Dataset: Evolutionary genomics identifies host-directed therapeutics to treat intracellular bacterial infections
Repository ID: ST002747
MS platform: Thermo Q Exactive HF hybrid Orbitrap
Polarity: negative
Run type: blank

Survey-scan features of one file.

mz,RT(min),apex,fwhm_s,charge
298.8806,6.90,5.3e4,5,-
464.8056,6.90,4.8e4,3,-
274.8903,6.91,1.2e5,11,-
212.9209,6.91,1.2e5,5,-
120.9277,6.91,1.1e5,6,-
444.8128,6.91,6.1e4,4,-
288.8513,6.91,5.7e4,5,-
200.8899,6.91,2.5e5,6,-
286.8538,6.91,1.0e5,4,-
348.8220,6.91,7.3e4,6,-
432.7838,6.91,5.0e4,4,-
118.9307,6.92,2.8e5,6,-
358.8515,6.92,1.6e5,5,-
115.9425,6.92,9.6e4,3,-
276.8901,6.92,9.0e4,5,-
112.9633,6.92,6.4e4,12,-
145.9497,6.92,1.0e5,4,-
360.8514,6.92,9.3e4,5,-
144.9167,6.92,6.7e4,6,-
350.8208,6.92,5.0e4,7,-
108.9019,6.93,1.1e5,6,-
150.8895,6.93,9.4e4,5,-
152.8866,6.93,4.8e4,2,-
134.9239,6.93,7.1e4,4,-
144.9308,6.93,6.5e4,3,-
169.8635,6.93,5.7e4,6,-
84.0091,6.94,1.3e5,17,-
154.8687,6.96,8.9e4,5,-
137.8982,6.96,5.9e4,9,-
156.8657,6.96,5.8e4,6,-
155.8656,6.96,4.7e5,6,-
200.8588,6.96,2.9e5,7,-
212.9109,6.96,9.4e4,7,-
220.8451,6.96,5.8e4,9,-
138.8900,6.96,5.7e4,9,-
128.8813,6.96,4.7e4,10,-
217.8656,6.97,1.0e5,7,-
164.8395,6.97,7.3e4,7,-
261.8925,6.98,4.2e5,9,-
192.9288,6.98,3.1e5,32,-
223.9086,6.98,2.7e5,18,-
91.0198,6.98,2.7e5,3,-
234.8198,6.98,1.9e5,5,-
205.8397,6.98,1.8e5,7,-
244.8488,6.98,1.7e5,5,-
199.8511,6.98,1.6e5,8,-
207.8368,6.98,1.6e5,7,-
301.8631,6.98,1.5e5,6,-
232.8537,6.98,1.5e5,10,-
335.9123,6.98,1.0e5,3,-
161.9136,6.98,1.0e5,5,-
196.8770,6.98,1.0e5,13,-
157.8627,6.98,8.9e4,6,-
236.8172,6.98,7.6e4,4,-
201.8590,6.98,6.8e4,6,-
135.9024,6.98,6.7e4,9,-
297.7333,6.98,5.9e4,4,-
194.8975,6.98,5.4e4,8,-
235.8201,6.98,5.1e4,4,-
63.9560,6.98,4.7e4,8,-
221.8424,6.98,4.7e5,13,-
167.8367,6.98,4.5e5,12,-
216.8538,6.98,4.5e5,9,1
297.8691,6.98,4.0e5,8,1
256.8220,6.98,3.0e5,8,-
263.8895,6.98,2.9e5,8,-
171.8314,6.98,2.8e5,11,-
261.8132,6.98,2.0e5,8,-
160.9355,6.98,1.9e5,9,-
359.8775,6.98,1.9e5,15,-
294.8310,6.98,1.7e5,9,1
201.8021,6.98,1.5e5,5,-
220.9880,6.98,1.4e5,3,-
194.9243,6.98,1.3e5,20,-
215.8688,6.98,1.2e5,9,-
234.8507,6.98,1.1e5,9,-
116.9526,6.98,1.0e5,7,-
184.8683,6.98,7.6e4,8,-
209.8339,6.98,7.3e4,5,-
277.7703,6.98,6.7e4,7,-
172.8425,6.98,6.6e4,5,-
113.0085,6.98,6.4e4,7,-
241.8487,6.98,6.4e4,6,-
241.7936,6.98,6.1e4,7,-
174.8395,6.98,6.0e4,5,-
214.8594,6.98,5.6e4,6,-
189.8620,6.98,5.2e4,4,-
258.8189,6.99,2.9e5,8,1
277.8767,6.99,1.0e5,22,-
177.9031,7.00,4.0e5,15,-
223.8394,7.00,1.0e5,9,-
221.9029,7.00,9.9e4,9,-
319.7710,7.00,9.3e4,4,-
239.8519,7.00,9.1e4,11,-
208.8250,7.00,7.2e4,7,-
211.8854,7.00,6.4e4,9,-
174.8642,7.00,6.2e4,4,-
125.8731,7.00,5.8e4,5,-
243.7906,7.00,5.2e4,6,-
348.8595,7.00,5.1e4,12,-
